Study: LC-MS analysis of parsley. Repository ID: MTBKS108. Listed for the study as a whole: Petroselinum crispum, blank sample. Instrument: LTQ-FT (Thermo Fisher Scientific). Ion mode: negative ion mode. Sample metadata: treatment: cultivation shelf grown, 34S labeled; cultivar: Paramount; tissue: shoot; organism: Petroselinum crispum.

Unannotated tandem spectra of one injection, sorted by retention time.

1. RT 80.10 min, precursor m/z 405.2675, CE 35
305.3777 : 0.021
359.2194 : 1.000
360.8949 : 0.022
387.4552 : 0.222
389.1195 : 0.030
390.1906 : 0.088

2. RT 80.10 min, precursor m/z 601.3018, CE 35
263.2184 : 0.046
275.1642 : 0.116
281.0129 : 0.047
293.2852 : 1.000
317.3873 : 0.070
329.2648 : 0.110
335.6776 : 0.023
337.3494 : 0.033
347.2839 : 0.061
349.2971 : 0.023
355.1889 : 0.049
359.1039 : 0.033
375.0480 : 0.043
392.9693 : 0.031
418.2438 : 0.046
435.2249 : 0.079
482.5669 : 0.030
492.2232 : 0.034
509.2670 : 0.036
515.3406 : 0.030
517.4640 : 0.031
526.3916 : 0.024
538.0674 : 0.060
554.8409 : 0.023
557.0153 : 0.037
563.3604 : 0.047
565.4428 : 0.073
582.7274 : 0.110

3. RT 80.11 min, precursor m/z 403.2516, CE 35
325.2834 : 0.025
339.3237 : 0.236
357.1404 : 0.319
374.9709 : 0.029
385.3510 : 0.137
388.0780 : 1.000
389.1728 : 0.131

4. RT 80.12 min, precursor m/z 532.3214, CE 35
207.0530 : 0.934
208.0891 : 0.304
243.7852 : 0.083
284.8408 : 0.283
289.8252 : 0.100
308.1569 : 0.074
340.9569 : 0.053
355.3985 : 0.097
386.4067 : 0.361
411.1012 : 0.075
430.4510 : 0.053
448.1743 : 0.314
457.5529 : 0.066
458.3608 : 0.596
473.4951 : 0.124
474.1212 : 0.086
478.3099 : 0.182
486.0433 : 0.615
488.7022 : 1.000
489.5219 : 0.070
494.2351 : 0.355
496.2774 : 0.802
497.3991 : 0.609
514.1750 : 0.470
517.3994 : 0.458

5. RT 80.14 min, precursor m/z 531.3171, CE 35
207.1007 : 1.000
244.0794 : 0.063
250.2415 : 0.264
268.2224 : 0.084
280.8093 : 0.032
333.3828 : 0.144
414.1529 : 0.193
436.4778 : 0.084
440.1227 : 0.184
442.2317 : 0.067
450.3886 : 0.096
458.3353 : 0.365
462.8405 : 0.477
465.1649 : 0.072
466.9457 : 0.140
468.8879 : 0.078
470.1535 : 0.127
486.1400 : 0.506
488.3888 : 0.469
496.1622 : 0.664
497.2000 : 0.329
500.0856 : 0.240
508.7372 : 0.240
512.1310 : 0.662
514.6797 : 0.455

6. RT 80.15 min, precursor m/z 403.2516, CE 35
263.0890 : 0.020
289.3046 : 0.029
316.7039 : 0.022
339.2828 : 0.412
357.1599 : 0.364
385.3500 : 0.131
388.1471 : 1.000
389.2475 : 0.162

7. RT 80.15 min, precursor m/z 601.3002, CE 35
253.2895 : 0.033
268.9624 : 0.042
275.2473 : 0.144
277.2348 : 0.048
293.3178 : 1.000
297.1088 : 0.037
299.1654 : 0.039
317.3259 : 0.127
335.3647 : 0.086
341.1976 : 0.023
389.6631 : 0.029
448.2742 : 0.053
451.4700 : 0.044
465.2955 : 0.065
479.1976 : 0.042
499.2098 : 0.025
509.4374 : 0.067
517.9219 : 0.029
523.5104 : 0.058
527.4722 : 0.102
539.1592 : 0.025
555.0229 : 0.194
556.5472 : 0.030
563.1768 : 0.127
581.0657 : 0.023
583.0351 : 0.066
586.5200 : 0.034

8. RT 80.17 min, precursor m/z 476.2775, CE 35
279.2461 : 1.000

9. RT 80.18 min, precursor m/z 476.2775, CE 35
279.2797 : 1.000
280.2711 : 0.126

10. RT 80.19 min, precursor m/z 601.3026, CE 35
209.0874 : 0.036
269.2322 : 0.130
275.2675 : 0.403
290.1758 : 0.037
293.2413 : 1.000
301.7556 : 0.053
307.2876 : 0.048
329.3521 : 0.064
348.1444 : 0.048
393.0482 : 0.073
447.4120 : 0.078
465.0267 : 0.033
481.4369 : 0.041
493.1212 : 0.143
505.0948 : 0.040
515.3205 : 0.098
533.0786 : 0.066
555.4483 : 0.063
557.0556 : 0.117
558.5391 : 0.058
559.4417 : 0.080
563.2196 : 0.392
565.0650 : 0.087
568.2338 : 0.050
570.4225 : 0.041
582.2315 : 0.086
583.3450 : 0.228
585.2975 : 0.073

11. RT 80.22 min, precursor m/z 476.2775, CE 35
279.2560 : 1.000
280.3850 : 0.185

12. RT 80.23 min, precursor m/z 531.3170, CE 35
169.0424 : 0.027
207.0050 : 1.000
295.2142 : 0.129
326.8089 : 0.160
331.3322 : 0.035
351.3893 : 0.091
363.2078 : 0.077
371.3004 : 0.056
385.1771 : 0.053
389.2448 : 0.032
415.1725 : 0.121
419.9185 : 0.079
435.3083 : 0.037
439.2253 : 0.154
447.0330 : 0.057
457.4418 : 0.522
463.5460 : 0.066
469.2147 : 0.042
484.9382 : 0.247
485.5581 : 0.126
487.4919 : 0.101
493.5833 : 0.108
496.2978 : 0.300
511.0235 : 0.093
513.4678 : 0.680
515.1905 : 0.029
522.9084 : 0.067
524.8650 : 0.030

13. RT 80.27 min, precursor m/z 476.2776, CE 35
279.2668 : 1.000
280.2896 : 0.185

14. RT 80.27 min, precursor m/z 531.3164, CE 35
207.0610 : 0.873
242.9043 : 0.106
244.1554 : 0.085
260.9658 : 0.073
295.2884 : 0.217
301.2300 : 0.087
327.7024 : 0.062
343.1899 : 0.049
387.4543 : 0.126
398.3788 : 0.220
435.2125 : 0.203
437.3398 : 0.130
439.3381 : 0.233
440.9924 : 0.066
445.0866 : 0.136
447.0139 : 0.053
457.4027 : 0.616
459.5096 : 0.098
463.3505 : 0.116
468.3397 : 0.067
485.0963 : 1.000
487.3211 : 0.124
496.1684 : 0.719
499.3345 : 0.139
503.5484 : 0.073
512.1378 : 0.119
513.2736 : 0.459
514.0163 : 0.053

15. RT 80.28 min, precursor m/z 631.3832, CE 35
453.4138 : 0.102
455.4589 : 1.000
483.4853 : 0.032
497.5197 : 0.040
505.6563 : 0.030
509.5523 : 0.655
511.4016 : 0.081
527.6030 : 0.039
551.5140 : 0.033
555.4668 : 0.607
564.8207 : 0.038
566.9545 : 0.023
571.2865 : 0.093
585.4506 : 0.045
587.7571 : 0.031
595.5093 : 0.024
612.9114 : 0.086
613.5823 : 0.527

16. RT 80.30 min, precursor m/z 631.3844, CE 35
453.4340 : 0.069
455.4984 : 1.000
483.6826 : 0.021
509.4801 : 0.450
511.3756 : 0.064
515.3600 : 0.044
527.5622 : 0.142
533.5621 : 0.064
537.6000 : 0.027
555.4730 : 0.514
563.3057 : 0.024
571.2628 : 0.093
585.2440 : 0.056
612.9753 : 0.071
613.6343 : 0.216

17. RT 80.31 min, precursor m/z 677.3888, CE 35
206.9874 : 0.082
219.1942 : 0.055
289.3609 : 0.061
309.3400 : 0.228
346.0452 : 0.114
395.9994 : 0.088
399.6763 : 0.335
433.3912 : 0.159
439.3942 : 0.066
445.1083 : 0.073
447.2134 : 0.251
459.6638 : 0.140
504.9311 : 0.174
515.4545 : 0.065
533.5901 : 0.114
541.2803 : 0.061
567.9470 : 0.050
581.6401 : 0.052
591.7131 : 0.217
593.3850 : 0.113
603.1710 : 0.182
615.5381 : 0.062
617.3123 : 0.115
623.2228 : 0.253
631.1850 : 0.599
633.3425 : 0.117
659.4362 : 1.000
669.9068 : 0.052

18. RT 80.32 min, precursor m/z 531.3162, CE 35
159.0146 : 0.066
206.9960 : 1.000
242.9690 : 0.141
244.1035 : 0.212
249.3053 : 0.180
293.1486 : 0.054
315.2526 : 0.069
333.7218 : 0.075
364.9529 : 0.080
368.9592 : 0.052
371.4324 : 0.055
403.2719 : 0.178
435.3502 : 0.167
446.7117 : 0.087
447.8777 : 0.054
453.4149 : 0.245
457.4760 : 0.370
466.9533 : 0.085
469.2446 : 0.081
477.3709 : 0.106
479.0010 : 0.073
485.0290 : 0.632
487.4317 : 0.186
496.4261 : 0.334
503.2844 : 0.177
504.7785 : 0.076
513.1691 : 0.228
514.5147 : 0.156

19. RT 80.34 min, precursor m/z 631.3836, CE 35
201.0677 : 0.022
279.2237 : 0.022
437.3091 : 0.029
447.3777 : 0.037
453.5151 : 0.151
455.4227 : 1.000
483.4443 : 0.094
497.4601 : 0.027
505.5524 : 0.023
509.5704 : 0.611
511.4653 : 0.063
527.6144 : 0.082
551.5340 : 0.072
555.4412 : 0.822
571.5495 : 0.074
585.5342 : 0.037
613.3773 : 0.676
614.2947 : 0.023

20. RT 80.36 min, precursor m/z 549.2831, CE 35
204.0305 : 0.405
333.0049 : 0.121
391.2886 : 0.232
429.4000 : 0.079
446.1951 : 0.080
459.2786 : 0.245
464.2249 : 0.116
465.4945 : 0.474
503.1599 : 0.206
505.4550 : 1.000
513.2934 : 0.203
522.1694 : 0.150
531.0718 : 0.379
533.7411 : 0.075
535.3304 : 0.073
543.3736 : 0.371

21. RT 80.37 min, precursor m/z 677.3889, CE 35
300.0725 : 0.150
325.0910 : 0.075
374.9468 : 0.467
405.3596 : 0.359
423.2751 : 0.073
428.0499 : 0.270
512.1299 : 0.205
513.7183 : 0.160
515.4192 : 0.108
543.1439 : 0.216
549.3879 : 0.099
561.4368 : 0.069
565.2347 : 0.215
573.3349 : 0.139
579.3234 : 0.088
593.4064 : 0.098
597.5571 : 0.173
630.0344 : 0.346
631.2858 : 1.000
631.9679 : 0.315
632.7070 : 0.470
633.3615 : 0.366
639.4287 : 0.241
641.5219 : 0.589
645.2831 : 0.094
649.5975 : 0.098
657.5952 : 0.215
659.5419 : 0.415

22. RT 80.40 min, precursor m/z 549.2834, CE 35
159.0436 : 0.156
237.1298 : 0.122
253.2095 : 0.075
277.1746 : 0.538
283.1732 : 0.047
312.8760 : 0.103
339.1464 : 0.107
339.9948 : 0.079
351.1116 : 0.191
355.1916 : 0.064
371.2952 : 0.048
375.3959 : 0.045
380.9119 : 0.099
415.3962 : 0.129
434.1654 : 0.136
447.7747 : 0.055
464.9455 : 0.047
477.3215 : 0.101
491.4568 : 0.245
503.1482 : 0.725
505.3514 : 0.944
513.0037 : 0.544
531.0722 : 1.000
532.0871 : 0.074

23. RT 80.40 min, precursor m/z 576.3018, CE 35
226.8896 : 0.146
267.9495 : 0.100
391.3122 : 0.089
410.3647 : 0.289
427.7115 : 0.299
475.1532 : 0.434
478.6765 : 1.000
486.1976 : 0.154
486.8984 : 0.181
496.2393 : 0.663
512.2318 : 0.216
514.3318 : 0.160
520.1957 : 0.100
529.9125 : 0.458
531.9185 : 0.915
532.5911 : 0.415
540.3372 : 0.653
552.9246 : 0.418
557.5240 : 0.100
558.6866 : 0.168
560.0152 : 0.286

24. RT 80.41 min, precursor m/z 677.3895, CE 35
260.0795 : 0.191
271.2064 : 0.178
295.2480 : 0.248
388.2332 : 0.262
397.3458 : 0.231
439.4489 : 0.297
441.4141 : 0.283
466.4442 : 0.297
519.2187 : 0.101
521.8621 : 0.172
533.4486 : 0.178
535.0217 : 0.248
569.3213 : 0.476
575.0287 : 0.401
608.7729 : 0.177
615.1859 : 0.327
631.3043 : 0.867
633.0101 : 1.000
634.1570 : 0.523
641.3903 : 0.108
644.1323 : 0.330
645.2123 : 0.087
645.8926 : 0.289
646.5527 : 0.144
647.5983 : 0.235
649.7498 : 0.089
659.3713 : 0.303
675.0023 : 0.729

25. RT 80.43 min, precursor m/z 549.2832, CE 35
304.9750 : 0.132
315.1451 : 0.137
339.0826 : 0.264
358.1415 : 0.158
391.3919 : 0.290
444.0335 : 0.127
463.3371 : 0.170
464.0590 : 0.258
503.3881 : 0.225
504.5286 : 0.276
505.4448 : 1.000
506.2221 : 0.531
520.8757 : 0.611
521.5047 : 0.140
529.5777 : 0.183
531.7371 : 0.981

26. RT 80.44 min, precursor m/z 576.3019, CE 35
162.9667 : 0.288
183.1102 : 0.056
319.0408 : 0.065
325.3145 : 0.060
334.1780 : 0.236
391.2757 : 0.164
467.5248 : 0.127
475.2350 : 0.500
493.2233 : 0.178
500.2183 : 0.242
502.7756 : 0.241
504.7395 : 0.044
508.4038 : 0.175
519.0293 : 0.090
530.5797 : 0.212
532.4736 : 1.000
547.5700 : 0.347
556.8652 : 0.345
558.4781 : 0.122

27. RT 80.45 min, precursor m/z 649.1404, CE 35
217.2437 : 0.044
234.9878 : 0.020
265.2801 : 0.023
276.0963 : 0.030
289.2446 : 0.021
298.0623 : 0.029
349.0200 : 0.028
485.4048 : 0.042
508.3203 : 0.021
529.0934 : 0.022
541.5541 : 0.020
564.7806 : 0.030
571.7669 : 0.026
594.5649 : 0.021
605.2910 : 1.000
613.4440 : 0.029
621.4532 : 0.020
630.9073 : 0.080
631.5992 : 0.078

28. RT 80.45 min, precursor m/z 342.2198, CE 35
134.9871 : 0.159
174.0631 : 0.038
180.1009 : 0.024
189.1644 : 0.070
242.2072 : 0.072
257.1203 : 0.199
258.1898 : 1.000
286.2502 : 0.051
298.7729 : 0.051
323.3188 : 0.053
324.2844 : 0.159

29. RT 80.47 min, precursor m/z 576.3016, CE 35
240.2017 : 0.145
255.9679 : 0.698
259.9211 : 0.305
340.3621 : 0.659
341.3121 : 0.104
397.3670 : 0.377
401.8887 : 0.208
403.4037 : 0.717
409.3130 : 0.282
464.2424 : 0.286
477.1016 : 0.247
478.5112 : 0.082
480.4448 : 0.223
487.5844 : 0.432
501.3093 : 0.369
509.1359 : 0.540
516.4495 : 0.081
530.4901 : 0.375
532.2666 : 1.000
540.3213 : 0.180
557.4167 : 0.244
558.1658 : 0.543

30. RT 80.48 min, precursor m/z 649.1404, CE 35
297.3012 : 0.026
454.2057 : 0.032
499.3351 : 0.052
553.0471 : 0.034
573.3518 : 0.025
574.1639 : 0.032
587.8038 : 0.024
594.4599 : 0.021
603.8001 : 0.034
605.2692 : 1.000
631.1677 : 0.085
632.5509 : 0.022

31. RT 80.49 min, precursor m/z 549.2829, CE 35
219.7560 : 0.194
307.1844 : 1.000
369.1255 : 0.381
430.2526 : 0.231
446.1010 : 0.235
448.2721 : 0.323
488.5169 : 0.290
490.3235 : 0.305
493.2375 : 0.954
506.2924 : 0.378
514.3197 : 0.286
532.2374 : 0.258
535.7901 : 0.526

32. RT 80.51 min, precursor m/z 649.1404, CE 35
275.1168 : 0.028
277.0872 : 0.032
351.0668 : 0.028
383.4044 : 0.043
448.3543 : 0.043
451.2142 : 0.027
506.7047 : 0.022
527.4787 : 0.050
565.1714 : 0.048
585.6556 : 0.042
593.9304 : 0.030
604.8474 : 0.504
605.4526 : 1.000
612.9333 : 0.069
617.9728 : 0.091
630.3558 : 0.044
631.3970 : 0.075

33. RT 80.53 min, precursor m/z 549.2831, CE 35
323.1582 : 0.606
326.0945 : 0.154
349.2308 : 0.356
392.0864 : 0.572
417.2512 : 0.710
447.9896 : 1.000
453.9989 : 0.973
472.2473 : 0.347
476.2571 : 0.321
487.0403 : 0.249
491.1693 : 0.434
504.0049 : 0.877
505.2176 : 0.689
506.1881 : 0.393
513.8470 : 0.580
520.8682 : 0.769
523.3937 : 0.204
532.5541 : 0.640
534.2357 : 0.378

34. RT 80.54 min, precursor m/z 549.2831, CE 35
202.0076 : 0.175
207.1078 : 0.034
219.9830 : 0.348
227.2450 : 0.176
263.2248 : 0.180
292.3574 : 0.139
307.2440 : 0.041
339.3074 : 0.372
349.2919 : 0.176
369.4161 : 0.137
373.3379 : 0.228
383.1152 : 0.200
385.2537 : 0.118
397.0562 : 0.167
408.1169 : 0.215
430.9112 : 1.000
453.3904 : 0.034
456.5196 : 0.181
459.2831 : 0.104
461.3116 : 0.041
482.4874 : 0.110
491.2487 : 0.120
519.2005 : 0.054
521.6417 : 0.199
523.6913 : 0.058
533.4540 : 0.088

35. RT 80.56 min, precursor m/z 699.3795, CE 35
381.4185 : 0.028
397.2430 : 0.050
471.5477 : 0.029
614.9724 : 0.024
631.4055 : 0.159
653.2613 : 1.000
671.4410 : 0.021
676.5834 : 0.023

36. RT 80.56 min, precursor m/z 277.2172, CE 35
96.8705 : 0.039
107.1219 : 0.024
137.0467 : 0.026
179.0709 : 0.063
205.0833 : 0.050
217.1149 : 0.022
219.2226 : 0.111
221.1201 : 0.045
247.1522 : 0.026
249.1817 : 0.048
257.2796 : 0.069
259.3075 : 1.000
277.2173 : 0.151

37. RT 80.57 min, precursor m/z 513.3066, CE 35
163.2051 : 0.058
278.3371 : 1.000
290.8468 : 0.135
349.2503 : 0.125
350.2609 : 0.052
438.2949 : 0.096
440.4815 : 0.079
456.4764 : 0.122
468.3707 : 0.072
471.4821 : 0.063
478.3055 : 0.229
486.1514 : 0.044
496.4523 : 0.977
499.2783 : 0.206

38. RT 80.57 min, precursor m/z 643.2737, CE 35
256.0399 : 0.271
269.0939 : 0.121
275.1578 : 0.256
279.2732 : 0.246
281.1324 : 0.386
343.3145 : 0.216
362.8767 : 0.653
392.2992 : 0.192
409.2710 : 0.106
413.3713 : 0.100
471.3195 : 0.074
527.3763 : 0.155
531.3475 : 0.082
545.2125 : 0.510
547.0078 : 0.278
559.5009 : 0.353
567.3679 : 0.646
597.2481 : 1.000
598.5242 : 0.083
599.3832 : 0.609
605.5386 : 0.131
606.9431 : 0.166
611.3292 : 0.538
612.8284 : 0.284
615.5410 : 0.290
624.2106 : 0.706
625.1951 : 0.646
626.7672 : 0.359

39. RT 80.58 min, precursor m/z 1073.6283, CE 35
507.1324 : 0.079
551.5040 : 0.080
699.2415 : 0.338
761.4604 : 0.617
879.1609 : 0.506
909.1334 : 0.141
922.9828 : 0.102
997.4810 : 0.722
1011.2560 : 0.370
1013.2073 : 1.000
1017.8558 : 0.272

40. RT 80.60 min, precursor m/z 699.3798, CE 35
397.1138 : 0.071
631.5163 : 0.083
653.2916 : 1.000

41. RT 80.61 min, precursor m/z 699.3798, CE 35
397.2382 : 0.025
398.1560 : 0.060
443.5206 : 0.022
463.0632 : 0.030
538.5184 : 0.059
573.6265 : 0.033
616.0880 : 0.023
631.5368 : 0.056
632.8132 : 0.086
653.5742 : 0.319
654.3033 : 1.000
670.9158 : 0.028
680.3806 : 0.024
682.0853 : 0.034
683.8359 : 0.023
685.6190 : 0.033
691.1404 : 0.049

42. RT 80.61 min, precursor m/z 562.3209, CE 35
269.1608 : 1.000
278.2103 : 0.134
279.3272 : 0.079
280.3239 : 0.092
311.0986 : 0.041
348.9763 : 0.028
407.2708 : 0.027
413.1956 : 0.029
431.0253 : 0.249
502.2678 : 0.201
514.3912 : 0.062
515.6034 : 0.210
516.3039 : 0.247
542.3680 : 0.021
544.2743 : 0.039
553.2908 : 0.062

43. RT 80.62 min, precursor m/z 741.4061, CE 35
227.2745 : 0.095
233.1516 : 0.091
272.9712 : 0.094
279.1255 : 0.130
281.2539 : 0.180
303.2155 : 0.174
311.3102 : 0.098
332.9451 : 0.043
341.2900 : 0.094
385.2024 : 0.056
391.3482 : 0.050
401.3937 : 0.079
459.3127 : 0.076
513.4625 : 0.156
526.1082 : 0.149
553.3681 : 0.114
615.1927 : 0.146
653.7628 : 0.469
673.1475 : 0.112
680.7721 : 0.085
695.3566 : 1.000
697.6418 : 0.354
699.3660 : 0.030
723.1723 : 0.645

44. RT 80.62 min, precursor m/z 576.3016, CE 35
164.8944 : 0.115
252.9370 : 0.234
273.0256 : 0.041
317.0393 : 0.089
329.1526 : 0.093
341.0228 : 0.108
368.2466 : 0.255
379.9451 : 0.158
400.3810 : 0.537
419.4339 : 0.125
424.0538 : 0.655
443.0414 : 0.128
459.9229 : 0.140
462.4802 : 0.063
476.9797 : 0.069
489.3399 : 0.093
493.4781 : 0.284
503.5764 : 0.542
506.2064 : 0.097
515.1839 : 0.294
519.4865 : 0.061
520.7325 : 0.135
521.4630 : 0.032
531.8539 : 0.050
533.3723 : 0.604
541.3789 : 0.454
548.0474 : 1.000
560.8067 : 0.192

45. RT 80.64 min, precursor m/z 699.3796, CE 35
397.2876 : 0.080
631.5269 : 0.055
653.2410 : 1.000

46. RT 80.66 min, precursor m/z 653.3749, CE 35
235.0894 : 0.077
253.0910 : 0.021
305.0477 : 0.072
397.1681 : 1.000
415.1746 : 0.460
545.1988 : 0.036
577.3109 : 0.023
609.3371 : 0.040
635.4941 : 0.023
638.4169 : 0.028

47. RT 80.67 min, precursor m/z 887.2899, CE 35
255.2633 : 0.062
299.3337 : 0.099
323.1132 : 0.079
325.3878 : 0.062
341.3558 : 0.117
353.2103 : 0.378
371.1821 : 1.000
466.5606 : 0.087
469.2430 : 0.111
471.3555 : 0.786
481.2195 : 0.098
499.2697 : 0.777
515.2545 : 0.320
587.3991 : 0.052
663.2060 : 0.363
675.2159 : 0.184
693.1341 : 0.927
771.3245 : 0.122
802.6183 : 0.084
811.2358 : 0.131
827.1136 : 0.123
842.6816 : 0.155
851.4166 : 0.164
856.9718 : 0.319
857.8429 : 0.077
868.6174 : 0.237
869.7183 : 0.167
872.2955 : 0.210

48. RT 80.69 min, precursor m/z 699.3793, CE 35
397.2964 : 0.023
545.4453 : 0.024
610.2980 : 0.020
631.5154 : 0.070
632.4149 : 0.107
653.2507 : 0.595
654.3503 : 1.000
682.0461 : 0.040
683.6395 : 0.036

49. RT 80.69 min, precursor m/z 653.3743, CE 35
235.1008 : 0.039
287.0432 : 0.024
305.1682 : 0.050
397.2073 : 1.000
415.2881 : 0.244

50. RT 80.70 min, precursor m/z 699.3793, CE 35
306.9957 : 0.046
370.0890 : 0.023
388.1041 : 0.022
391.0179 : 0.031
500.3115 : 0.027
550.1321 : 0.041
581.4188 : 0.048
595.3620 : 0.023
616.7789 : 0.038
622.3188 : 0.034
641.7558 : 0.052
653.3941 : 0.058
654.4490 : 0.212
655.2363 : 1.000
655.8571 : 0.044
657.3891 : 0.039
683.0356 : 0.028
683.7707 : 0.064
684.5883 : 0.089
685.9595 : 0.029
686.8008 : 0.034

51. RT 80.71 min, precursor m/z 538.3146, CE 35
308.2357 : 0.020
470.0787 : 0.041
478.3909 : 1.000
492.2914 : 0.041
494.2940 : 0.030
500.3304 : 0.036
519.1393 : 0.037
